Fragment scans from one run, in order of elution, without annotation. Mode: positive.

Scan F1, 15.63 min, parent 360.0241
104.9832/4.9;105.0324/31.2;130.9723/4.3;149.0608/10.2;163.0752/100.0;164.0750/14.0;168.9751/4.0;187.9984/3.5
193.8664/4.0;201.8941/4.2;203.9989/3.7;205.0534/4.0;214.9866/4.0;232.0225/3.7;242.8453/4.3;260.8410/4.2
279.9758/4.8;288.0334/5.7;292.8509/4.4;297.9860/5.4;298.8137/4.0;310.9839/5.2;316.8511/5.3;328.7228/5.7
337.9195/3.6;341.0941/4.4

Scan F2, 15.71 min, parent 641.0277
149.0566/24.6;166.0132/19.7;365.1396/20.0;389.9192/23.2;413.4105/18.9;427.1561/18.9;428.6907/18.7;434.8169/19.7
456.0472/19.7;469.0711/20.5;495.8716/18.4;517.9972/48.9;520.0088/19.7;542.9517/21.4;545.9008/20.0;581.0692/19.7
582.0240/22.2;597.6546/32.4;602.0273/100.0;603.0228/26.8;604.0312/18.1;619.9639/23.0;619.9973/25.1;637.9628/20.3

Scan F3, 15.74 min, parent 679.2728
172.0306/7.9;243.1051/11.2;272.8723/7.3;298.9790/6.7;311.8697/9.1;337.1049/31.2;344.8839/6.8;357.7716/5.5
365.1327/100.0;366.1388/19.8;396.0196/5.4;457.9876/5.8;471.7220/5.4;474.7303/5.8;475.7188/5.2;525.8760/5.3
534.0068/6.4;539.4514/5.4;539.9959/6.1;554.9289/5.5;562.7698/5.4;583.0027/7.3;622.0358/15.7

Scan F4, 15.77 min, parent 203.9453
105.0294/29.1;116.0064/24.9;116.9712/50.5;128.9555/26.6;129.0736/45.0;130.9243/28.0;132.9073/28.0;148.9374/36.0
149.9043/80.6;150.9146/43.6;151.9175/28.4;165.9204/24.2;166.9278/27.3;167.9141/100.0;168.9235/45.3;177.9133/36.3
185.9255/95.9;186.0519/40.8;197.0167/66.8

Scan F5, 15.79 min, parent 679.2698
183.1472/5.9;291.1836/5.2;319.9934/5.3;337.1036/29.0;338.1056/21.2;361.1285/7.3;365.1347/100.0;366.1352/10.8
415.9701/5.0;457.8376/8.4;490.7458/5.5;491.5305/10.0;520.7518/7.0;529.6375/5.8;529.7445/4.9;541.8187/7.0
547.6946/5.7;555.7017/6.3;567.7987/5.3;569.8316/5.1;582.8340/6.0;595.8051/6.5;621.9868/6.0;622.0225/8.0
625.1384/8.0;649.0845/6.7;675.9548/6.0;677.2881/5.5

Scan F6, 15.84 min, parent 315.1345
105.0340/27.3;106.0340/3.8;149.0587/100.0;150.0609/10.1;166.9074/2.5;166.9806/2.1;178.0905/2.2;181.1186/3.2
202.9580/2.4;211.9941/2.3;252.8781/2.8;258.1132/2.1;259.0854/2.3;273.9073/2.0;277.1075/2.5;297.0664/2.2
313.2408/3.5

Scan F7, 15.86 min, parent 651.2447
105.0292/3.4;335.8055/2.8;337.1028/100.0;338.1078/29.9;339.1152/2.6;391.0586/4.5;405.8741/3.1;528.7242/3.5
551.7059/2.8;553.6855/2.7;594.7289/2.6;594.8386/2.7;602.0350/5.7;622.0304/11.8

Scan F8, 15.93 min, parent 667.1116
182.9633/2.4;332.3664/2.1;393.9773/2.4;433.9899/2.2;540.0096/12.3;541.0035/2.4;558.0148/3.6;602.0304/2.3
622.0287/100.0;623.0330/21.2

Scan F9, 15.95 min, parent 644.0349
149.0577/20.4;199.9555/18.0;269.7793/15.5;305.8112/24.6;319.8852/16.4;334.0886/23.4;362.8055/15.7;373.9637/27.9
392.0317/17.8;394.9927/18.0;400.1191/16.4;410.0831/22.3;450.9067/18.3;456.8994/17.8;459.9610/21.5;465.0295/20.6
466.7779/16.4;468.7267/18.5;513.7032/25.8;540.0132/17.3;549.7299/19.0;574.6113/19.7;582.0422/20.4;592.2290/18.3
602.0239/100.0;605.6871/17.6;606.1131/21.3

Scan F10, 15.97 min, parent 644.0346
149.0598/100.0;172.9742/25.6;244.9406/41.6;266.9831/30.3;294.8139/26.9;327.8107/36.9;337.0933/22.5;397.9764/29.1
398.8867/26.2;420.0542/20.6;421.8191/20.6;431.7171/25.0;469.9469/28.1;481.8366/24.7;481.9731/21.9;553.0198/23.1
568.6509/21.2;570.7406/21.6;582.9398/33.7;602.0260/80.3;625.0041/24.7

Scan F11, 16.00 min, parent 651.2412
129.0470/2.7;150.0574/2.5;240.9297/3.1;273.1171/2.8;319.8086/2.6;323.2581/2.8;337.1037/100.0;337.1629/2.8
338.1075/18.4;384.8354/4.1;443.6825/2.5;459.7738/3.0;459.8745/3.3;498.8699/2.7;538.8504/2.4;606.1086/3.2
606.9846/2.6;622.0308/11.8;622.9737/3.5;623.0305/3.2

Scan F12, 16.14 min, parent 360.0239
105.0336/83.1;149.0602/28.2;163.0769/100.0;163.1164/6.7;164.0753/9.6;165.0795/5.2;215.0174/4.3;246.8069/5.2
280.8145/5.3;308.9802/5.6;309.3499/4.4;310.0049/5.3;312.0127/5.4;319.9788/5.2;328.0080/5.8;329.0062/5.8
357.2683/4.5

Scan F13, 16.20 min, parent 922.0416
305.2632/43.4;337.0790/33.7;366.2301/32.6;435.0366/31.0;558.7291/36.4;559.7934/27.9;577.8157/38.4;622.0348/100.0
641.1981/30.6;696.5617/29.1;715.6497/28.7;729.6638/30.6;775.5609/28.3;792.4435/36.4;894.6412/26.8

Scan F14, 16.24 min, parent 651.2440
176.0704/3.9;337.1054/100.0;338.1138/24.2;414.8123/3.0;427.2299/3.1;530.8508/4.1;534.7427/3.8;602.0071/3.8
622.0258/15.3;623.0192/3.0

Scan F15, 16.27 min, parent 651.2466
149.0531/3.2;161.9986/2.3;293.8951/3.0;337.0217/2.5;337.1049/100.0;338.1108/17.8;463.8718/2.3;477.9935/2.3
498.8741/2.4;509.8633/2.3;529.1907/2.9;553.8461/3.9;567.8504/2.7;582.0126/2.8;582.8698/2.2;602.0332/2.7
622.0320/16.4

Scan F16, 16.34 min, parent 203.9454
98.9654/19.2;100.9554/16.7;133.9041/16.7;136.9549/15.8;142.9224/24.1;148.9615/25.7;150.9180/62.5;150.9781/23.2
156.9775/20.5;158.9277/15.4;166.9413/46.7;167.9140/100.0;167.9458/24.4;174.9840/21.2;175.9280/23.0;177.8098/16.3
184.9512/18.3;185.9322/33.6;186.9279/31.1;186.9564/20.8;189.0756/22.3

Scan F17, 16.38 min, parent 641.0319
280.9488/33.0;295.0752/26.0;304.8378/29.5;373.9759/29.9;391.9851/28.3;434.7921/31.8;469.7319/25.7;518.0078/33.0
602.0208/100.0;603.0320/29.1;605.8615/34.1

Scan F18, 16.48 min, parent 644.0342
122.0582/28.0;149.0637/100.0;223.1712/30.1;267.0562/32.2;288.9831/37.2;317.0107/35.6;326.7889/27.6;326.9581/29.3
401.7959/33.0;415.8514/29.3;418.7506/39.3;441.8165/30.1;448.8477/30.6;457.9825/33.9;488.8398/29.7;495.7418/28.5
520.0047/32.2;535.8019/43.9;567.3170/56.9;568.0125/27.6;570.7112/28.5;602.0318/79.9;617.9450/28.5;623.0164/48.9

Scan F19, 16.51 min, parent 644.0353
149.0624/65.8;307.8613/40.2;333.1874/43.5;412.8269/47.8;473.0617/36.4;534.7644/51.1;561.9834/43.5;582.0106/46.2
602.0411/100.0;603.0444/38.0;640.9951/71.2

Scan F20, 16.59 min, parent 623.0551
269.9350/3.8;274.9324/4.3;287.9465/4.8;289.9438/7.5;290.9277/3.9;291.9388/4.5;329.9588/6.2;331.9545/13.1
351.9597/8.7;373.9674/4.1;393.9701/21.5;413.9770/12.4;415.9731/12.4;455.9877/19.4;457.9855/6.8;475.9937/19.5
477.9892/36.9;478.9819/4.0;540.0063/100.0;541.0101/10.0;558.0176/32.8;559.0207/4.6

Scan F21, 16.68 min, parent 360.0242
105.0345/24.4;106.0343/5.2;123.9421/3.8;147.9394/4.5;149.0533/5.6;150.9515/4.0;151.9843/4.6;161.0563/4.5
163.0755/100.0;164.0802/10.2;165.0800/5.8;211.0294/5.4;255.0354/3.7;279.0945/3.8;279.9040/5.7;302.8573/4.6
308.9552/3.9;341.2363/8.7

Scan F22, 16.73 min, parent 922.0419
260.9219/25.5;325.9696/30.3;337.0961/25.5;338.0971/27.9;382.3379/27.9;384.0560/38.4;622.0270/100.0;623.0408/23.8
644.0121/62.9;694.5900/23.5;737.9225/24.5;876.1421/22.8

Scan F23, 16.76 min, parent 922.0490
622.0242/100.0;681.6267/22.1;746.6837/18.4;762.6561/19.4;789.9871/30.9

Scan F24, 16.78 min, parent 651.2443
307.1250/3.9;337.1045/100.0;338.1062/11.0;407.0522/3.4;468.8295/3.9;564.8829/4.0;590.0524/3.5;602.0119/6.6
622.0383/19.7;623.0400/6.0;641.0000/4.7

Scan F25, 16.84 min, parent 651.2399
181.0838/5.6;331.9875/4.8;337.1042/100.0;337.9043/4.7;338.0604/4.4;338.1087/18.7;341.1167/4.7;373.9634/4.1
412.8686/4.0;426.8516/4.9;511.8356/5.4;597.0258/4.7;602.0178/13.0;621.9363/7.9;622.0307/24.8;623.0323/7.4

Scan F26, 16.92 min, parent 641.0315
477.9956/36.7;513.6820/32.1;530.6091/32.1;550.8658/40.5;570.7827/28.7;601.9504/43.0;602.0203/100.0;607.1853/28.7
637.3406/35.0

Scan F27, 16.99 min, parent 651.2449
126.0392/4.8;337.0055/6.1;337.1036/100.0;338.1058/37.4;352.8926/6.6;502.8083/6.4;540.0432/6.6;568.7577/5.1
583.6697/4.8;602.0378/5.1;622.0326/20.4

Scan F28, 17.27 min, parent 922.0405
223.9827/31.5;339.8683/28.0;622.0207/100.0;661.3903/34.2;665.8118/32.3;720.8254/37.0;847.6537/39.0

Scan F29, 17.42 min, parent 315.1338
105.0326/36.5;115.9610/3.0;119.0843/4.5;148.9718/3.2;149.0594/100.0;149.0984/2.6;150.0655/15.6;151.0695/3.6
153.9954/3.9;163.9723/3.3;185.9487/3.2;191.0007/3.5;208.8801/3.1;251.1156/2.8;287.8928/3.1;297.8769/3.5
300.9343/2.7

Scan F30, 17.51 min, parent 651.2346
150.0536/4.9;334.9436/4.4;337.1038/100.0;338.1058/20.3;339.1037/8.4;369.0050/5.1;622.0350/34.6

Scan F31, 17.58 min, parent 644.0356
106.0346/35.8;149.0645/47.0;171.1158/59.5;493.7130/33.0;501.9824/56.7;518.7797/32.6;602.0192/100.0

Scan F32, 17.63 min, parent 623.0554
269.9362/6.2;289.9435/6.8;290.9263/5.5;291.9384/6.1;331.9536/14.7;351.9585/8.9;353.9558/6.0;393.9707/23.3
395.9656/4.4;413.9760/13.5;415.9745/14.2;455.9881/21.9;457.9835/8.6;475.9929/22.8;477.9900/39.9;478.9901/5.8
540.0053/100.0;541.0089/11.0;558.0172/34.4;559.0194/5.6

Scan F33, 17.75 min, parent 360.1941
105.0326/94.4;106.0363/22.6;109.1040/8.7;149.0619/19.1;157.1018/8.4;163.0756/100.0;163.9404/6.6;164.0802/6.4
228.9850/5.5;243.0008/7.4;275.8456/5.4;282.0062/7.6;307.1497/7.6;331.2110/6.2;347.8264/6.4

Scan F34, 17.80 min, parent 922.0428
250.9084/26.7;273.8835/20.8;428.0569/21.1;453.9370/21.7;622.0329/100.0;644.0278/22.8;790.0670/24.3;795.0301/24.0
827.5605/22.3

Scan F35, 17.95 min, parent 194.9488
107.0489/43.1;108.0540/2.8;135.0439/100.0;136.0474/8.3

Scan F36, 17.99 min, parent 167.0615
102.9659/3.4;103.0527/5.0;115.0032/5.2;116.0050/4.6;131.0019/3.5;133.0140/40.1;134.0124/4.0;135.0126/4.8
138.0809/3.4;149.0414/14.3;151.0234/100.0;152.0285/10.3;154.0071/3.2

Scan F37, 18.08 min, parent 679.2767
153.0567/6.8;261.0529/8.4;325.9369/6.0;337.1017/42.5;338.1075/9.2;339.1151/10.9;350.0215/5.9;352.8530/5.8
365.1338/100.0;366.1435/20.6;367.1414/8.2;379.1955/6.3;397.1981/6.8;398.8069/7.2;404.8300/5.4;427.7268/5.5
452.6762/5.5;455.9773/7.4;464.9879/5.5;534.9701/5.5;535.7310/9.7;540.0087/8.8;554.9641/5.7;557.2755/6.3
566.9891/6.4;602.0338/9.0;621.9836/5.8;622.0488/12.7

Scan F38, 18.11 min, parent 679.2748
157.0872/3.3;177.0587/3.3;204.9297/2.9;275.0197/3.1;310.0118/3.0;337.0637/2.9;337.1037/29.3;338.1092/14.3
348.8642/4.1;357.9335/3.2;361.8781/2.9;365.1356/100.0;366.1342/22.4;367.1458/3.1;370.8325/2.9;376.9412/2.7
386.0407/3.4;433.8729/3.6;437.9998/3.3;467.2136/3.2;516.0629/4.1;539.7527/4.1;545.1009/3.5;547.9667/3.2
622.0219/3.2;622.0686/3.7;641.3821/2.9;645.8360/2.8

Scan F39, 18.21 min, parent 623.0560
245.9374/3.9;269.9374/5.1;287.9478/5.8;289.9437/8.4;290.9289/3.8;291.9383/5.7;309.9537/3.8;311.9486/5.2
331.9534/15.0;333.9478/5.1;349.9626/4.3;351.9599/9.5;352.9452/4.0;353.9542/5.2;391.9723/4.5;393.9699/22.1
395.9673/4.9;413.9777/15.4;415.9730/14.6;455.9874/19.0;457.9839/7.1;475.9929/23.7;477.9893/39.2;478.9892/5.5
540.0060/100.0;541.0096/11.3;558.0165/28.0;559.0192/4.5

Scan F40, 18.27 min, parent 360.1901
105.0033/6.4;105.0321/48.0;107.0366/11.0;118.0050/22.0;127.0728/6.9;149.0582/8.2;150.0885/5.8;163.0751/100.0
164.0821/5.5;175.0146/5.1;175.9598/5.2;219.0584/6.5;290.9308/7.8;298.9820/7.0;301.1749/5.8;313.1918/6.2
358.0729/7.3

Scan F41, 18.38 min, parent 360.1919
105.0328/29.2;118.0901/5.0;127.1082/4.9;130.9775/7.3;133.9720/5.0;143.0741/4.7;163.0771/100.0;165.1452/5.9
186.9667/5.6;193.0824/5.4;246.0798/6.5;255.9358/4.8;265.8909/4.8

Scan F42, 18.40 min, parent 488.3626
105.0307/6.7;112.9139/5.5;133.0842/21.7;221.1543/5.6;227.0890/6.9;232.1118/5.8;239.1499/6.8;247.9292/5.9
250.1022/6.3;261.0410/6.7;261.1136/6.4;262.1049/6.1;266.0984/5.4;290.9994/6.4;299.1557/5.6;301.1088/6.9
309.1941/8.2;313.1888/6.7;327.1960/17.9;351.2627/6.6;363.0223/6.3;368.2997/11.2;402.8627/7.8;424.9961/5.8
444.2986/5.8;444.3521/100.0;445.3518/19.6;455.0689/5.5

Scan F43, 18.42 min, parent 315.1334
105.0331/46.6;106.0343/4.0;107.0861/3.3;120.0881/3.2;149.0594/100.0;150.0665/15.6;169.0874/4.1;172.0359/2.6
204.0419/4.1;213.0445/2.7;215.1017/3.2;254.2515/2.8;272.1055/2.5;279.1829/2.7;296.2943/2.8;313.0941/2.5
313.1328/2.9

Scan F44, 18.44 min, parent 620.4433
267.9458/3.0;269.9355/4.5;274.9279/4.0;289.9444/6.9;290.9276/3.9;291.9399/3.9;292.9233/3.1;329.9556/3.8
331.9563/8.5;337.1042/2.7;351.9582/9.2;352.9452/3.3;353.9496/3.9;373.9664/3.4;391.9757/3.9;393.9711/21.6
395.9681/3.5;413.9778/12.8;415.9717/13.5;455.9864/14.9;457.9842/6.7;475.9925/21.8;477.9881/34.5;478.9982/3.7
540.0055/100.0;541.0063/9.5;558.0179/29.8;559.0193/3.5

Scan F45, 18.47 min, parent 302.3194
116.0499/25.9;137.0798/27.0;139.1124/31.3;163.0733/53.3;177.0671/43.2;194.1134/30.5;208.1381/28.2;214.1708/30.5
218.0894/34.0;221.1175/31.3;232.2045/33.6;255.1551/32.4;256.2698/29.7;258.2711/60.6;267.1767/30.1;268.9864/47.9
284.2945/100.0

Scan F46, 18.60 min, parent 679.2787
99.0433/3.1;137.0628/4.0;174.9763/3.1;237.1214/3.8;243.0962/5.1;280.9927/3.8;289.1824/2.9;296.1164/3.5
303.1203/2.9;337.1049/66.2;338.1020/20.0;351.0553/3.7;365.0974/6.5;365.1358/100.0;366.1352/22.9;366.2256/3.5
367.1335/7.7;379.1660/2.9;391.0014/3.3;410.8962/3.3;425.0696/3.9;437.8739/3.7;448.0927/3.8;459.2138/2.9
473.3123/4.0;489.2787/3.2;495.2732/3.2;634.4033/4.4

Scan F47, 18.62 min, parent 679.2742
171.1057/4.0;171.8456/4.4;191.0718/5.0;195.0915/3.8;213.1299/5.2;227.0296/5.5;227.2156/4.8;243.0918/4.7
276.1048/3.9;305.0330/4.0;327.1764/3.9;337.1044/54.6;338.1095/14.3;344.9693/3.9;350.2375/4.2;354.1172/5.8
365.0679/5.0;365.1365/100.0;366.1375/26.8;369.1426/4.2;425.1766/4.1;455.2226/4.3;455.9919/4.0;460.1950/4.1
513.2469/4.8;531.8642/4.1;541.2358/4.1;622.0299/6.5

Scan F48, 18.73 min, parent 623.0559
186.9647/4.2;269.9379/5.9;287.9450/5.3;289.9407/9.3;291.9352/4.7;292.9225/3.8;311.9459/4.1;329.9556/6.5
331.9535/14.3;349.9657/4.1;351.9567/7.1;352.9431/5.6;353.9562/5.6;371.9651/3.8;373.9629/6.1;391.9760/4.2
393.9703/26.8;413.9782/19.4;415.9687/11.9;455.9872/16.2;456.9843/4.3;457.9805/3.8;475.9933/19.8;477.9904/43.6
540.0061/100.0;541.0121/11.7;558.0157/34.8;559.0228/5.5

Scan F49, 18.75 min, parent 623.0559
269.9337/4.6;289.9408/9.9;290.9249/5.5;291.9390/4.3;311.9487/4.2;329.9580/5.6;331.9509/15.1;333.9519/4.5
351.9610/14.7;353.9574/5.3;371.9664/4.6;373.9652/6.0;391.9791/4.2;393.9693/28.9;395.9650/6.8;413.9774/17.6
415.9720/15.2;455.9864/16.9;457.9846/7.3;475.9945/24.7;477.9887/38.6;478.9971/6.0;540.0073/100.0;541.0089/11.1
558.0167/38.1;559.0191/4.2

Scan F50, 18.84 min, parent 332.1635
95.0884/5.8;105.0333/24.6;106.0414/8.4;130.0786/3.4;133.0665/3.9;141.0875/4.0;145.0677/4.4;149.0608/100.0
150.0650/9.1;160.1021/3.6;173.1107/3.4;211.1329/4.9;225.0395/4.9;246.1914/3.5;248.8758/5.4;253.1744/4.1
277.2006/3.5;299.0649/10.6;315.0104/3.3

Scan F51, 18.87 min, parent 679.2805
163.0722/8.5;173.0803/3.6;175.0741/3.8;177.1123/3.6;179.0695/4.5;195.0923/3.4;236.0919/5.1;238.1141/4.7
262.1382/3.7;268.1284/4.2;299.1067/4.3;309.1515/4.5;335.2377/5.7;337.1031/47.9;338.0504/3.6;338.1045/11.2
339.1198/3.8;340.1249/3.6;358.2280/6.3;365.1347/100.0;366.1447/9.1;367.1555/6.0;391.1933/3.9;419.1603/4.0
481.2413/4.3;545.3149/3.9;591.3875/5.4;613.2397/4.5

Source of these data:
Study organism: Colostethus panamansis
Instrument: maXis
Study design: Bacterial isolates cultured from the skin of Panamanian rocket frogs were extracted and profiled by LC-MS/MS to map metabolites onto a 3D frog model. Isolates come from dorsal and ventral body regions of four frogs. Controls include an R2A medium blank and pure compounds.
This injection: setting: ventral skin; medium: R2A broth; extract: ethyl acetate
Study: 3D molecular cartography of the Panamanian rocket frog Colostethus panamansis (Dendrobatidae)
